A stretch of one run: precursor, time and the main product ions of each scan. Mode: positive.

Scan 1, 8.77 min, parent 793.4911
793.492 100
527.295 53
790.586 37
517.273 26
791.584 21
791.490 16
507.264 15
528.298 14
773.576 12
104.075 10
508.269 10
184.051 10
518.275 10
449.262 8
735.497 7
543.279 7
433.271 6
184.868 5
772.567 5
491.260 5
450.271 4
341.200 4
745.494 4
731.472 4
467.284 3
625.406 3
178.085 3
132.074 3
657.437 3
223.057 3
460.292 3
185.112 3
290.144 3
333.228 3
105.075 3
354.885 3

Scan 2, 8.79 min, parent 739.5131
263.146 100
739.520 95
737.502 34
736.499 29
721.503 26
264.151 24
465.256 22
450.267 22
537.354 16
449.265 15
483.264 15
220.016 15
722.509 14
736.585 12
481.249 11
131.058 11
391.271 10
135.089 10
261.130 9
466.264 9
147.094 8
95.054 8
701.460 8
184.051 8
313.257 8
451.270 8
491.256 8
684.435 8
538.354 8
587.466 7
735.524 7
392.270 7
511.322 7
203.157 7
705.466 6
683.457 6

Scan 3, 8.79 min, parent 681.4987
353.200 100
574.480 48
681.494 41
556.465 39
369.197 22
354.202 22
575.482 18
147.988 17
557.471 16
175.052 10
129.976 8
429.221 7
375.107 6
576.486 5
370.202 4
554.513 4
203.086 4
409.260 4
623.417 3
387.206 3
624.424 3
215.087 3
269.182 3
108.017 3
245.140 3
339.179 3
159.094 3
297.174 3
678.543 3
283.189 2
329.204 2
81.037 2
663.504 2
361.219 2
465.331 2
137.071 2

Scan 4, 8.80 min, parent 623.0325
623.031 100
540.003 85
477.985 32
558.016 28
393.963 20
475.988 20
455.982 19
413.971 13
415.966 13
331.943 11
541.006 8
351.950 8
289.930 6
457.979 5
290.914 5
353.945 4
333.938 4
269.922 4
373.956 4

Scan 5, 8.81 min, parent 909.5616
909.561 100
659.362 6
653.317 2
660.365 2
747.509 1
654.322 1
313.257 1
497.300 1
314.264 1

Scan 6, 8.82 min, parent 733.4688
733.468 100
369.195 20
429.218 10
370.200 4
673.445 4
674.450 3
430.224 3
387.208 2
329.200 2
371.198 1
449.261 1
297.171 1
213.106 1
231.121 1
81.035 1
184.052 1
431.227 1
203.158 1
189.104 1
675.448 1
261.128 1
137.068 1
343.178 1
279.162 1
731.492 1
185.073 1
537.354 1

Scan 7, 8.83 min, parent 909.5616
909.560 100
659.362 7
653.314 3
660.365 3
747.507 1
654.322 1
313.260 1
467.344 1
497.300 1
661.367 1

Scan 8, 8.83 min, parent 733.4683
733.469 100
369.195 24
429.219 10
673.444 5
370.197 5
430.223 3
674.446 3
387.204 3
449.255 2
329.201 1
731.485 1
213.107 1
339.180 1
189.104 1
203.161 1
184.053 1
297.165 1
133.075 1
330.202 1
730.478 1
345.167 1
537.350 1
425.085 1
450.269 1
315.186 1
388.213 1
371.203 1
327.215 1
162.110 1
187.091 1
169.078 1
179.083 1
341.198 1
730.544 1
457.116 1
243.162 1

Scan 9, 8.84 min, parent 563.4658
313.262 100
215.161 20
307.215 19
135.091 16
233.173 16
314.265 16
310.300 10
149.108 9
282.266 8
121.072 8
109.071 6
107.055 6
257.232 5
145.076 5
239.223 5
205.174 4
81.035 4
159.092 4
561.403 4
95.054 4
147.090 4
234.176 4
85.068 4
311.303 4
299.291 4
93.038 3
105.038 3
184.863 3
173.109 3
308.221 3
131.056 3
315.273 3
281.279 3
216.167 3
119.059 3
161.108 2

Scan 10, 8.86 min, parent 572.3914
572.391 100
248.112 19
460.263 18
512.370 16
400.239 12
266.124 12
202.103 10
348.132 7
513.371 7
288.106 6
461.266 5
249.113 4
220.113 4
175.088 3
230.101 3
401.238 2
267.129 2
317.161 2
174.105 2
289.166 1
321.268 1
107.055 1
147.093 1
221.118 1
203.094 1
349.143 1
399.227 1
159.093 1
330.120 1
231.046 1
402.249 1
81.037 1
315.182 1
169.079 1
331.147 1
250.119 1

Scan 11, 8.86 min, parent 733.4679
733.467 100
369.195 19
429.218 10
673.449 5
430.224 4
370.199 4
674.455 4
731.519 3
184.051 2
387.204 2
213.108 2
456.366 2
449.256 2
463.248 1
119.055 1
159.093 1
93.039 1
730.520 1
189.107 1
137.035 1
184.869 1
417.266 1
297.166 1
693.469 1
269.211 1
121.072 1
357.186 1
81.036 1
138.109 1
215.086 1
145.072 1
597.408 1
425.093 1
426.095 1
270.849 1
301.203 1

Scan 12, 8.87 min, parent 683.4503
683.450 100
681.494 21
369.195 20
353.198 16
574.478 14
556.467 12
429.221 8
623.428 8
557.469 6
575.479 6
354.203 5
387.208 5
370.198 5
430.217 4
681.414 3
147.988 3
193.064 3
477.307 3
486.346 2
129.976 2
189.072 2
558.468 2
135.052 2
355.170 2
149.071 2
624.426 2
163.985 2
187.093 2
271.152 2
625.448 2
576.490 2
355.203 2
292.140 2
101.940 2
133.071 2
121.040 2

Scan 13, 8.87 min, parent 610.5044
610.503 100
295.177 20
84.994 10
151.124 10
193.137 7
109.070 7
175.125 6
165.140 5
357.191 5
95.053 5
239.220 5
296.182 5
607.437 3
266.123 3
144.077 3
355.173 3
121.073 3
257.233 3
147.090 3
171.039 3
275.244 2
149.108 2
354.262 2
107.054 2
608.436 2
157.025 2
152.128 2
248.110 2
133.077 2
145.077 2
608.663 2
194.138 1
223.133 1
341.203 1
123.089 1
283.247 1

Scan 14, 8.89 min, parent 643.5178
518.490 100
500.479 89
262.238 57
519.493 38
501.483 36
280.249 21
263.241 15
520.496 7
502.486 6
281.252 6
625.509 4
256.249 3
245.209 3
334.298 3
133.074 3
640.513 3
126.003 2
95.053 2
97.070 2
119.058 2
81.035 2
109.071 2
643.519 2
83.052 2
370.250 1
147.091 1
626.510 1
163.124 1
121.073 1
105.040 1
641.441 1
161.107 1
123.089 1
149.107 1
641.515 1
91.021 1

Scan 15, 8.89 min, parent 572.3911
572.391 100
266.123 26
512.371 22
248.111 19
460.263 17
202.104 17
400.241 13
401.240 7
289.167 7
513.368 7
317.163 6
461.288 6
230.101 5
220.116 5
174.107 4
348.129 4
249.116 4
133.074 3
175.092 3
570.415 3
267.133 3
147.092 3
221.115 2
569.398 2
359.224 2
268.129 2
220.073 2
173.112 2
288.108 2
97.068 2
145.075 2
237.139 2
274.205 2
316.159 2
215.161 1
205.101 1

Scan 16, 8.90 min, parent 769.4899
769.490 100
517.273 13
493.273 12
518.278 4
494.277 4
495.285 1
333.233 1
767.484 1
184.050 1
309.230 1
703.484 1
203.034 1
663.503 1
767.542 1
496.294 1
310.234 1
243.068 1
519.286 1
91.005 1
766.490 1

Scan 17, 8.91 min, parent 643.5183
518.490 100
500.479 99
262.238 70
519.494 38
501.483 37
280.249 26
263.241 15
520.496 7
502.486 6
281.254 5
625.508 5
334.299 4
245.210 4
256.249 4
119.056 3
95.053 3
81.035 3
109.071 2
133.075 2
97.069 2
126.003 2
264.245 2
121.073 2
626.510 1
96.049 1
105.040 1
123.088 1
147.092 1
111.087 1
83.052 1
93.038 1
91.021 1
161.109 1
94.033 1
107.055 1

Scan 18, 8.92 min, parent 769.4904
769.489 100
517.273 24
493.274 10
518.276 4
494.279 4
508.166 3
730.412 3
767.492 3
687.483 2
507.171 2
175.054 2
184.052 2
519.286 2
213.914 2
766.560 1
231.925 1
333.229 1
339.183 1
744.393 1
510.184 1
712.401 1
766.474 1
309.228 1
509.170 1
688.493 1
495.287 1
475.168 1
221.925 1
767.563 1
721.417 1
229.911 1
722.421 1
497.160 1
494.197 1
81.034 1
495.188 1

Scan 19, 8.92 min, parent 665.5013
665.501 100
558.483 98
147.988 88
540.472 87
559.487 37
541.477 33
538.517 22
129.975 17
329.103 9
357.099 8
539.522 8
203.086 7
542.479 6
333.194 6
300.276 5
389.127 4
560.494 4
622.024 3
148.992 3
373.230 3
282.262 3
381.198 2
101.940 2
330.105 2
500.481 2
189.071 2
166.001 2
519.495 2
133.073 2
175.054 2
301.168 2
663.472 2
262.237 2
137.034 2
390.126 2
95.055 2

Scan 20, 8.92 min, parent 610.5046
610.504 100
295.177 37
84.995 13
193.137 12
165.140 6
95.053 6
257.232 6
296.182 6
151.123 5
175.125 5
357.193 4
109.071 4
239.219 3
356.181 3
581.410 3
123.088 3
354.256 3
144.076 2
311.154 2
355.179 2
551.426 2
97.069 2
258.236 2
325.167 2
275.243 2
211.150 2
567.397 2
83.051 1
133.073 1
607.434 1
93.036 1
111.051 1
194.143 1
297.186 1
145.080 1
105.039 1

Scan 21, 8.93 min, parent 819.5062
819.505 100
816.597 75
817.607 43
798.590 35
687.485 25
799.595 24
524.200 17
104.076 14
474.159 11
184.053 11
761.481 9
688.477 9
491.259 9
800.599 8
431.249 7
762.477 6
543.292 6
525.201 6
353.200 6
517.273 6
556.476 6
569.312 4
518.274 4
492.173 4
327.091 4
132.075 3
816.511 3
683.447 3
603.505 3
542.197 3
357.195 2
298.208 2
763.495 2
185.055 2
475.169 2
83.051 2

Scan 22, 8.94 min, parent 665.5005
665.500 100
558.483 85
540.472 82
147.988 80
559.487 41
541.477 32
538.517 22
129.975 15
539.519 8
560.490 7
542.478 6
300.277 4
622.028 4
166.001 3
663.462 3
101.940 3
282.266 3
500.479 2
518.495 2
262.238 2
333.193 2
389.128 1
381.197 1
647.488 1
148.993 1
382.203 1
519.487 1
561.497 1
357.098 1
147.091 1
607.418 1
203.085 1
329.100 1
175.053 1
522.459 1

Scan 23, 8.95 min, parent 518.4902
500.478 100
280.249 53
501.486 44
518.490 39
262.238 22
281.253 11
95.053 10
105.040 10
109.071 10
263.237 7
334.299 7
502.487 7
335.302 6
256.249 6
245.211 5
97.070 5
91.023 5
175.124 4
332.280 4
184.867 3
111.088 3
79.020 3
161.110 3
133.074 3
168.049 3
179.160 3
515.394 3
516.382 2
162.114 2
81.035 2
171.091 2
515.357 2
123.085 2
470.483 2
107.055 2
187.073 2

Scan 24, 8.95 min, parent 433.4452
433.446 100
363.365 17
293.281 6
364.367 5
294.289 2
365.369 1
184.052 1

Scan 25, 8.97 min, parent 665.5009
665.500 100
558.484 98
540.473 95
147.988 92
559.488 39
541.477 33
538.518 23
129.976 17
539.520 8
300.277 6
560.495 6
542.481 6
518.491 3
101.940 3
500.479 3
148.993 2
282.266 2
262.237 2
647.490 2
519.493 2
301.277 2
622.031 2
166.001 2
350.369 1
520.504 1
543.483 1
663.469 1
147.093 1

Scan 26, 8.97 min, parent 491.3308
491.330 100
379.201 30
380.205 6
267.072 5
489.337 1
359.280 1
381.203 1
111.050 1
170.056 1
165.068 1
488.419 1
179.084 1

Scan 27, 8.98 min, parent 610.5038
610.504 100
295.178 46
193.138 20
84.994 12
165.142 10
296.181 9
257.232 8
151.124 6
95.054 5
109.070 5
123.088 4
144.076 4
175.127 4
239.220 3
133.078 3
157.024 3
355.179 3
267.142 3
135.088 3
81.036 3
149.106 2
259.190 2
279.180 2
552.430 2
173.109 2
194.143 2
333.195 2
137.072 2
282.262 2
147.092 2
69.033 2
152.127 2
335.242 1
97.069 1
83.050 1
283.249 1

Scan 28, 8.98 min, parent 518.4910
500.479 100
518.488 60
280.250 58
501.481 48
262.237 31
281.252 13
502.487 10
334.303 10
95.054 9
256.249 9
263.242 8
109.071 6
105.041 6
119.057 6
79.020 6
83.051 5
96.049 4
332.278 4
97.070 4
121.072 4
123.088 3
97.032 3
246.216 3
145.075 3
515.449 3
91.023 3
93.039 3
94.033 3
81.037 3
245.212 3
203.161 3
111.086 2
282.252 2
133.078 2
446.430 2
471.479 2

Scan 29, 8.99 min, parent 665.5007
665.499 100
558.484 97
540.473 94
147.988 88
559.487 37
541.476 34
538.517 22
129.976 20
539.520 9
560.491 8
300.280 7
542.478 7
101.940 3
137.033 3
166.000 3
411.281 3
622.028 3
500.479 3
282.267 3
518.494 2
148.992 2
561.493 2
262.237 2
647.495 2
350.369 2
203.088 1
662.471 1
191.087 1
119.055 1
520.507 1
607.424 1
133.074 1
325.205 1
151.050 1
264.251 1
301.278 1

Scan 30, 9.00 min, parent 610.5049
610.503 100
295.178 52
193.138 19
84.995 17
296.180 7
109.071 7
257.233 7
267.144 6
151.123 5
165.140 5
123.088 4
157.026 3
239.219 3
194.142 3
354.257 3
144.076 3
95.053 2
81.036 2
355.172 2
175.127 2
137.106 2
275.243 2
551.439 2
357.191 2
176.127 2
111.086 1
162.090 1
283.252 1
147.091 1
258.233 1
297.191 1
203.084 1
285.263 1
166.143 1
135.092 1
608.528 1

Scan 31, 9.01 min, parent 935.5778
935.576 100
659.363 6
736.530 4
787.414 3
660.367 3
679.331 3
737.541 2
518.491 2
687.481 2
540.474 2
788.405 1
665.492 1
773.528 1
769.398 1
729.404 1
213.919 1
669.478 1
774.516 1
743.372 1
251.892 1
688.478 1
797.505 1
770.410 1
666.498 1
259.152 1
137.032 1
169.973 1
711.382 1
798.599 1
184.870 1
269.902 1
932.607 1
685.469 1
787.324 1
751.388 1
933.633 1

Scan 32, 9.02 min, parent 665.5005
665.500 100
558.484 96
540.473 93
147.988 85
559.487 42
541.475 37
538.518 27
137.033 20
129.975 17
539.521 9
411.281 9
560.490 7
177.069 5
300.277 5
542.480 5
189.070 5
203.088 3
175.054 3
101.941 3
282.263 3
500.478 3
109.071 2
95.054 2
148.992 2
622.027 2
175.126 2
325.204 2
153.100 2
166.002 2
138.036 2
215.088 2
412.284 2
262.239 2
121.073 2
271.159 2
518.492 2

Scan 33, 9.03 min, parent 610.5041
610.503 100
295.177 40
84.995 20
193.138 16
267.144 10
296.181 9
95.053 7
157.025 6
297.193 6
144.077 5
165.139 4
175.126 4
355.175 4
257.232 4
239.220 3
151.125 3
123.089 3
147.091 3
551.429 3
109.070 3
323.154 3
195.154 3
177.143 2
81.035 2
83.052 2
194.141 2
165.102 2
285.268 2
268.147 2
607.425 2
123.050 2
267.251 2
137.106 1
258.236 1
333.197 1
608.670 1

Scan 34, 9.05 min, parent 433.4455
433.446 100
363.365 13
293.281 6
364.369 4
294.285 1
158.940 1
431.292 1
184.866 1

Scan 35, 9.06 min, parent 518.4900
500.479 100
280.248 50
518.489 49
501.486 39
262.238 24
256.247 11
502.473 8
334.303 8
83.050 7
335.301 6
133.075 6
97.069 5
95.053 5
147.090 5
81.035 5
263.240 5
105.038 5
516.437 4
119.057 4
281.247 4
109.070 4
184.869 4
107.054 4
245.213 3
91.022 3
417.256 3
123.084 3
151.087 3
97.033 3
137.106 3
193.100 3
241.054 3
135.054 2
121.073 2
516.386 2

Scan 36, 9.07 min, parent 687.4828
687.483 100
169.972 15
371.210 6
627.458 5
151.961 3
685.452 3
628.472 3
431.239 3
350.292 2
432.239 2
685.524 2
372.218 2
684.457 2
560.501 2
519.498 1
374.288 1
147.988 1
578.512 1
135.088 1
684.573 1
518.488 1
352.189 1
355.204 1
262.241 1
354.203 1
386.213 1
579.530 1
159.093 1
397.194 1
187.090 1
672.478 1
501.484 1
669.457 1
370.202 1
500.480 1
625.451 1

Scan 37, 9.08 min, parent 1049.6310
1049.633 100
687.482 4
793.387 3
1047.663 3
518.482 2
688.484 1
745.486 1
689.480 1
665.489 1
643.198 1
313.260 1
794.394 1
355.174 1
575.441 1
644.219 1
787.408 1
163.038 1
524.464 1
175.053 1
715.425 1
314.273 1
821.412 1
137.069 1
305.227 1
689.445 1
701.472 1

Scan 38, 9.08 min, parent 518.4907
500.479 100
280.250 45
501.482 40
518.490 32
262.240 20
281.251 10
502.485 9
256.245 7
334.301 6
119.057 4
97.031 4
133.073 4
95.052 4
109.070 4
81.036 4
135.090 4
97.070 4
96.053 3
151.122 3
245.210 3
159.090 3
323.280 3
111.085 3
335.300 3
98.066 3
137.101 3
147.092 3
134.077 3
446.425 2
91.020 2
85.067 2
110.033 2
516.329 2
280.201 2

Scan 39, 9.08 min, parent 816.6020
816.604 100
798.590 29
799.602 16
556.467 15
104.076 15
557.473 8
283.004 8
687.486 6
745.490 6
132.074 6
184.050 5
800.599 4
558.471 3
688.490 2
813.553 2
813.616 2
746.496 2
814.616 2
178.084 2
814.581 2
284.802 2
798.492 1
679.470 1
689.492 1
757.470 1
159.097 1
796.579 1
539.449 1
814.513 1
760.526 1
491.256 1
554.509 1
801.611 1
437.311 1
518.187 1
636.448 1

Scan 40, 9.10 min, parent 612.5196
612.519 100
610.504 51
84.995 26
297.193 25
295.177 13
195.154 8
267.145 7
144.075 6
177.141 6
157.025 5
109.071 5
193.139 5
298.198 4
239.220 4
257.233 4
97.069 3
137.107 3
95.053 3
123.088 3
359.211 3
165.141 2
356.270 2
121.072 2
151.124 2
175.125 2
296.184 2
81.036 2
285.265 2
147.093 2
135.089 2
275.245 2
268.149 1
165.105 1
267.252 1
111.087 1
171.042 1

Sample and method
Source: Lobophytum sp.
Mass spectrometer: maXis
Material: soft coral extract
Title: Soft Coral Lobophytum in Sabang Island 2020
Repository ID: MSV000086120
